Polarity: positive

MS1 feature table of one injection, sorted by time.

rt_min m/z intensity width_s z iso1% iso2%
11.83 143.963 3.1e1 12 - - -
11.83 113.020 1.5e1 11 - - -
11.84 100.016 9.1e0 13 - - -
11.86 497.314 1.8e1 5 - - -
11.86 529.243 1.5e1 4 - - -
11.86 138.975 8.1e0 7 - - -
11.86 100.962 7.1e0 4 - - -
11.88 139.989 3.8e1 8 - - -
11.88 130.967 2.0e1 9 - - -
11.89 115.971 3.1e1 15 - - -
11.89 489.238 2.9e1 6 - - -
11.89 471.235 2.2e1 3 - - -
11.90 158.005 2.8e1 30 - - -
11.90 128.958 1.7e1 12 - - -
11.90 145.958 1.4e1 3 - - -
11.91 158.965 4.7e1 15 - - -
11.91 434.226 1.3e1 3 - - -
11.91 111.989 1.1e1 4 - - -
11.91 486.115 8.1e0 7 - - -
11.91 130.971 1.6e1 3 - - -
11.94 101.076 1.4e1 5 - - -
11.95 141.000 2.0e1 4 - - -
11.95 137.966 1.1e1 4 - - -
11.95 456.213 8.1e0 4 - - -
11.95 140.960 8.1e0 4 - - -
11.96 145.952 1.7e1 7 - - -
11.96 117.968 1.3e1 5 - - -
11.97 434.217 1.0e1 2 - - -
11.97 489.239 2.4e1 3 - - -
11.97 142.997 1.0e1 4 - - -
11.98 415.211 1.5e1 5 - - -
11.98 130.010 1.2e1 5 - - -
11.98 155.002 1.1e1 5 - - -
11.98 169.985 9.1e0 5 - - -
11.99 130.016 1.7e1 7 - - -
11.99 545.323 7.1e0 5 - - -
12.01 154.971 1.4e1 2 - - -
12.03 182.963 2.0e1 13 - - -
12.03 113.018 1.7e1 3 - - -
12.06 401.271 2.4e1 3 - - -
12.07 141.968 4.5e1 5 - - -
12.07 184.982 3.3e1 5 - - -
12.08 130.012 1.3e1 17 - - -
12.08 111.524 3.1e1 14 - - -
12.08 165.987 1.4e1 5 - - -
12.09 141.963 4.0e1 7 - - -
12.09 143.962 2.8e1 7 - - -
12.09 142.994 1.4e1 5 - - -
12.09 149.953 8.1e0 7 - - -
12.10 140.959 7.1e0 9 - - -
12.11 336.233 7.1e0 4 - - -
12.12 140.964 1.1e1 4 - - -
12.12 137.971 1.0e1 3 - - -
12.12 284.910 8.1e0 5 - - -
12.13 139.992 4.1e1 14 - - -
12.13 112.525 2.0e1 11 - - -
12.13 142.991 1.0e1 3 - - -
12.15 277.172 4.9e1 7 - - -
12.15 143.964 3.4e1 9 - - -
12.15 579.255 1.8e1 8 - - -
12.15 128.956 1.6e1 4 - - -
12.15 433.210 1.3e1 6 - - -
12.16 184.987 3.2e1 4 - - -
12.16 130.968 1.6e1 6 - - -
12.16 313.884 8.1e0 4 - - -
12.17 158.006 2.7e1 5 - - -
12.17 297.134 1.6e1 5 - - -
12.17 223.984 1.1e1 2 - - -
12.18 100.018 1.6e1 4 - - -
12.19 112.523 1.5e1 7 - - -
12.19 313.895 9.1e0 4 - - -
12.20 141.000 3.5e1 5 - - -
12.21 139.990 4.8e1 5 - - -
12.22 128.953 1.8e1 7 - - -
12.23 111.524 3.3e1 7 - - -
12.23 100.013 9.1e0 4 - - -
12.24 165.988 1.6e1 3 - - -
12.24 111.985 9.9e0 4 - - -
12.25 117.964 1.1e1 7 - - -
12.25 125.962 6.1e0 5 - - -
12.26 184.989 3.0e1 4 - - -
12.26 100.968 6.5e0 2 - - -
12.27 158.002 2.0e1 3 - - -
12.27 415.194 1.2e1 3 - - -
12.27 101.512 9.1e0 6 - - -
12.28 433.216 1.7e1 5 - - -
12.29 139.993 4.4e1 4 - - -
12.30 128.956 2.0e1 8 - - -
12.30 100.020 1.3e1 4 - - -
12.30 359.109 7.1e0 3 - - -
12.31 113.972 3.0e1 6 - - -
12.31 154.969 1.5e1 8 - - -
12.31 137.967 1.4e1 6 - - -
12.35 113.020 2.0e1 22 - - -
12.35 115.971 2.5e1 11 - - -
12.35 117.968 1.1e1 3 - - -
12.35 101.012 7.1e0 7 - - -
12.37 158.005 2.0e1 8 - - -
12.37 101.078 1.8e1 9 - - -
12.37 165.990 1.1e1 8 - - -
12.38 241.882 1.5e1 5 - - -
12.39 159.971 1.0e1 5 - - -
12.39 313.898 1.0e1 5 - - -
12.40 182.964 3.5e1 11 - - -
12.40 110.023 3.4e1 35 - - -
12.40 159.966 1.2e1 5 - - -
12.40 169.975 6.3e0 7 - - -
12.41 141.961 4.1e1 9 - - -
12.41 142.987 1.0e1 4 - - -
12.43 117.963 1.4e1 4 - - -
12.43 130.012 1.1e1 7 - - -
12.44 143.962 3.8e1 18 - - -
12.44 335.244 2.3e1 6 - - -
12.45 140.959 1.2e1 5 - - -
12.45 101.012 8.1e0 7 - - -
12.45 679.390 6.1e0 2 - - -
12.48 100.016 1.6e1 15 - - -
12.48 156.992 1.0e1 5 - - -
12.48 114.975 9.1e0 4 - - -
12.49 158.963 4.4e1 19 - - -
12.52 523.321 3.4e1 4 - - -
12.52 165.985 1.5e1 8 - - -
12.52 137.966 1.4e1 4 - - -
12.54 112.522 2.3e1 17 - - -
12.57 158.003 2.0e1 7 - - -
12.57 126.967 8.1e0 4 - - -
12.57 111.527 3.1e1 3 - - -
12.57 205.084 1.4e1 4 - - -
12.57 101.509 8.9e0 7 - - -
12.58 301.132 3.3e1 4 - - -
12.58 130.969 1.2e1 3 - - -
12.59 144.983 1.1e1 3 - - -
12.59 302.124 7.1e0 5 - - -
12.60 279.156 1.1e1 8 - - -
12.61 149.027 3.5e1 9 - - -
12.61 117.972 9.8e0 3 - - -
12.62 113.970 2.9e1 8 - - -
12.62 110.025 2.9e1 15 - - -
12.62 140.998 2.3e1 7 - - -
12.63 137.971 1.9e1 6 - - -
12.63 284.896 7.1e0 7 - - -
12.63 145.959 1.6e1 6 - - -
12.64 101.974 7.1e0 3 - - -
12.65 149.962 9.1e0 5 - - -
12.67 115.967 2.7e1 16 - - -
12.67 101.076 1.7e1 7 - - -
12.67 102.029 7.1e0 2 - - -
12.68 158.007 2.2e1 10 - - -
12.68 117.963 1.3e1 3 - - -
12.68 112.968 1.1e1 3 - - -
12.69 130.008 9.1e0 10 - - -
12.70 100.970 7.1e0 4 - - -
12.70 116.974 6.1e0 4 - - -
12.71 117.967 1.5e1 5 - - -
12.72 143.965 3.8e1 6 - - -
12.73 142.990 1.6e1 8 - - -
12.73 101.512 1.2e1 10 - - -
12.73 301.130 1.1e1 8 - - -
12.74 138.981 1.1e1 4 - - -
12.74 588.328 1.2e1 3 - - -
12.76 125.967 1.1e1 4 - - -
12.78 143.962 4.3e1 5 - - -
12.79 184.986 4.5e1 16 - - -
12.79 115.970 3.0e1 12 - - -
12.79 138.977 1.1e1 5 - - -
12.79 158.967 4.4e1 12 - - -
12.80 245.876 9.1e0 4 - - -
12.80 340.345 8.1e0 4 - - -
12.81 141.001 2.7e1 15 - - -
12.82 100.514 4.6e1 84 - - -
12.82 124.962 7.1e0 3 - - -
12.84 125.972 9.2e0 4 - - -
12.85 141.987 3.4e1 4 - - -
12.85 113.020 2.5e1 31 - - -
12.85 145.952 1.7e1 9 - - -
12.87 186.971 3.3e1 7 - - -
12.87 155.005 8.1e0 6 - - -
12.87 117.969 8.1e0 4 - - -
12.88 229.128 7.1e0 4 - - -
12.89 156.991 1.5e1 11 - - -
12.89 335.243 1.2e1 8 - - -
12.89 130.972 8.6e0 8 - - -
12.90 565.180 1.8e1 8 - - -
12.91 509.264 3.5e1 7 - - -
12.91 117.962 1.3e1 7 - - -
12.91 473.236 1.3e1 8 - - -
12.91 101.009 8.1e0 5 - - -
12.92 113.968 3.1e1 19 - - -
12.92 338.271 2.6e1 3 - - -
12.93 186.974 3.2e1 5 - - -
12.94 491.249 2.2e1 5 - - -
12.94 243.877 1.9e1 5 - - -
12.95 531.233 2.6e1 6 - - -
12.95 101.015 9.5e0 21 - - -
12.95 473.124 7.1e0 4 - - -
12.95 141.986 3.0e1 6 - - -
12.95 112.521 2.4e1 36 - - -
12.95 137.971 1.1e1 5 - - -
12.95 149.022 8.1e0 5 - - -
12.97 142.991 1.5e1 2 - - -
12.99 154.961 9.1e0 5 - - -
13.00 338.257 2.7e1 5 - - -
13.00 158.004 1.9e1 5 - - -
13.00 165.986 1.5e1 11 - - -
13.00 128.951 9.1e0 4 - - -
13.00 101.515 8.1e0 5 - - -
13.01 186.972 3.5e1 7 - - -
13.01 509.251 2.7e1 5 - - -
13.01 465.196 1.8e1 4 - - -
13.01 466.191 1.3e1 4 - - -
13.01 891.488 1.3e1 2 - - -
13.01 895.436 3.4e1 3 1 38 -
13.01 711.403 2.6e1 4 - - -
13.01 101.017 1.0e1 6 - - -
13.02 110.024 2.8e1 10 - - -
13.04 140.997 3.2e1 21 - - -
13.04 113.972 2.7e1 6 - - -
13.05 100.017 2.4e1 7 - - -
13.05 101.076 1.4e1 7 - - -
13.06 143.965 5.0e1 16 - - -
13.06 158.964 3.6e1 18 - - -
13.06 114.023 7.1e0 5 - - -
13.07 143.962 4.3e1 13 - - -
13.08 130.971 1.0e1 5 - - -
13.09 245.870 1.0e1 7 - - -
13.09 137.970 9.1e0 9 - - -
13.10 178.997 9.1e0 5 - - -
13.11 895.416 2.7e1 6 - - -
13.11 158.008 1.4e1 5 - - -
13.11 125.971 9.1e0 6 - - -
13.12 111.524 4.5e1 46 - - -
13.12 890.487 1.1e1 7 - - -
13.12 158.002 1.4e1 4 - - -
13.14 113.969 2.9e1 9 - - -
13.15 137.966 1.3e1 7 - - -
13.16 353.253 4.3e1 5 - - -
13.16 101.016 8.2e0 2 - - -
13.17 184.988 5.6e1 21 - - -
13.17 117.964 1.2e1 5 - - -
13.21 182.962 3.1e1 5 - - -
13.21 115.973 2.6e1 7 - - -
13.21 113.019 2.6e1 17 - - -
13.21 100.962 8.1e0 4 - - -
13.22 110.025 2.7e1 18 - - -
13.22 491.131 1.8e1 4 - - -
13.22 144.993 1.0e1 3 - - -
13.22 507.302 7.1e0 3 - - -
13.23 184.983 5.1e1 14 - - -
13.23 243.877 2.6e1 2 - - -
13.23 141.989 2.4e1 10 - - -
13.23 263.229 1.8e1 7 - - -
13.23 418.228 1.2e1 4 - - -
13.23 140.997 3.2e1 6 - - -
13.23 112.523 2.8e1 10 - - -
13.24 100.020 1.6e1 5 - - -
13.24 185.980 8.1e0 4 - - -
13.25 417.217 3.9e1 7 - - -
13.25 284.899 1.6e1 5 - - -
13.25 158.003 1.4e1 6 - - -
13.27 158.965 2.5e1 8 - - -
13.28 142.993 1.6e1 5 - - -
13.28 493.138 1.3e1 5 - - -
13.28 101.511 9.1e0 9 - - -
13.28 138.991 8.1e0 7 - - -
13.29 154.962 9.1e0 6 - - -
13.30 101.077 1.9e1 7 - - -
13.30 142.998 1.4e1 9 - - -
13.31 137.965 1.1e1 5 - - -
13.32 115.970 2.4e1 16 - - -
13.32 138.991 8.1e0 7 - - -
13.33 140.997 3.6e1 4 - - -
13.33 186.978 3.1e1 11 - - -
13.34 417.218 2.9e1 3 - - -
13.34 100.013 1.4e1 9 - - -
13.34 101.516 1.0e1 5 - - -
13.36 243.881 3.2e1 6 - - -
13.37 137.968 1.2e1 5 - - -
13.38 141.959 2.2e1 6 - - -
13.38 128.949 6.7e0 3 - - -
13.39 111.525 5.0e1 19 - - -
13.39 143.961 4.7e1 12 - - -
13.39 182.964 3.2e1 11 - - -
13.40 158.961 2.3e1 6 - - -
13.40 338.269 1.4e1 3 - - -
13.40 158.006 1.2e1 4 - - -
13.41 117.969 1.3e1 10 - - -
13.42 241.882 2.3e1 7 - - -
13.42 263.229 1.2e1 5 - - -
13.42 517.150 1.1e1 5 - - -
13.43 435.231 1.3e1 2 - - -
13.45 184.984 4.8e1 3 - - -
13.45 335.241 4.4e1 11 - - -
13.45 145.956 2.0e1 3 - - -
13.45 100.017 2.3e1 8 - - -
13.46 111.119 8.2e0 5 - - -
13.47 110.023 2.4e1 16 - - -
13.47 491.242 9.1e0 4 - - -
13.48 130.012 7.1e0 5 - - -
13.49 145.958 1.7e1 6 - - -
13.50 142.984 1.3e1 4 - - -
13.50 143.964 5.1e1 16 - - -
13.50 114.019 1.2e1 7 - - -
13.51 448.230 4.4e1 3 - - -
13.51 140.996 3.1e1 7 - - -
13.51 417.214 1.4e1 5 - - -
13.52 241.881 2.0e1 4 - - -
13.52 538.513 7.1e0 4 - - -
13.53 115.969 2.3e1 16 - - -
13.53 542.169 1.3e1 6 - - -
13.54 245.873 1.2e1 5 - - -
13.54 158.001 1.1e1 6 - - -
13.54 138.978 9.1e0 3 - - -
13.55 466.238 5.6e1 11 - - -
13.55 270.090 5.2e1 7 - - -
13.55 284.899 1.9e1 8 - - -
13.56 290.596 2.9e1 8 - - -
13.56 186.981 2.8e1 5 - - -
13.56 304.965 1.9e1 10 - - -
13.57 536.156 2.1e1 6 - - -
13.57 313.251 1.8e1 4 - - -
13.57 111.125 1.1e1 3 - - -
13.58 643.073 8.1e0 4 - - -
13.59 302.966 5.5e1 8 - - -
13.59 540.158 4.1e1 3 - - -
13.59 271.089 2.4e1 8 - - -
13.59 685.079 1.8e1 7 - - -
13.59 582.174 8.1e0 6 - - -
13.60 538.166 1.3e1 3 - - -
13.60 117.965 1.3e1 7 - - -
13.60 893.404 9.1e0 4 - - -
13.61 337.258 2.9e1 5 - - -
13.61 142.992 1.8e1 8 - - -
13.61 537.155 3.0e1 6 - - -
13.61 507.225 1.4e1 5 - - -
13.61 158.005 1.1e1 5 - - -
13.61 711.157 1.0e1 5 - - -
13.61 436.367 7.1e0 5 - - -
13.62 270.086 5.7e1 10 - - -
13.62 241.877 1.6e1 6 - - -
13.62 165.986 1.4e1 5 - - -
13.62 838.484 7.1e0 3 - - -
13.63 781.268 9.1e0 4 - - -
13.64 506.230 3.6e1 7 - - -
13.64 987.417 1.6e1 4 - - -
13.64 1022.375 1.0e1 7 - - -
13.65 506.221 3.7e1 5 - - -
13.66 141.000 3.8e1 28 - - -
13.66 271.083 2.6e1 7 - - -
13.66 141.993 2.2e1 4 - - -
13.66 270.591 1.2e1 5 - - -
13.66 527.206 8.6e0 5 - - -
13.67 448.229 3.3e1 4 - - -
13.67 578.158 2.0e1 7 - - -
13.67 540.153 3.1e1 4 - - -
13.69 243.876 2.7e1 3 - - -
13.69 1021.379 1.3e1 3 - - -
13.69 101.513 1.0e1 10 - - -
13.70 284.904 1.6e1 5 - - -
13.71 223.990 2.1e1 3 - - -
13.71 580.177 1.5e1 4 - - -
13.73 115.972 2.5e1 3 - - -
13.73 245.878 1.7e1 5 - - -
13.73 641.066 1.1e1 6 - - -
13.74 158.001 9.1e0 8 - - -
13.74 101.015 7.7e0 6 - - -
13.75 184.985 6.1e1 22 - - -
13.75 186.973 3.4e1 9 - - -
13.75 158.970 2.0e1 4 - - -
13.75 270.593 9.1e0 3 - - -
13.76 243.879 4.4e1 7 - - -
13.76 417.222 1.9e1 5 - - -
13.76 101.516 1.0e1 3 - - -
13.76 149.032 9.1e0 3 - - -
13.77 506.240 1.5e1 6 - - -
13.77 566.533 8.1e0 4 - - -
13.78 117.963 1.1e1 2 - - -
13.78 571.415 7.1e0 5 - - -
13.78 141.955 1.9e1 4 - - -
13.78 270.093 1.2e1 3 - - -
13.80 457.205 9.1e0 4 - - -
13.81 110.021 2.1e1 9 - - -
13.82 158.969 2.1e1 5 - - -
13.83 138.975 1.1e1 6 - - -
13.83 113.969 2.4e1 7 - - -
13.83 256.911 1.6e1 4 - - -
13.83 128.953 6.8e0 5 - - -
13.84 182.965 3.6e1 8 - - -
13.84 539.179 1.0e1 3 - - -
13.85 165.991 1.2e1 2 - - -
13.86 140.999 5.1e1 7 - - -
13.87 117.964 1.5e1 8 - - -
13.88 112.520 3.5e1 29 - - -
13.88 100.017 1.9e1 20 - - -
13.88 137.967 7.9e0 8 - - -
13.89 115.969 2.8e1 9 - - -
13.89 142.994 2.2e1 8 - - -
13.89 165.987 1.8e1 5 - - -
13.89 114.024 7.1e0 6 - - -
13.90 101.514 1.2e1 7 - - -
13.91 457.210 1.2e1 5 - - -
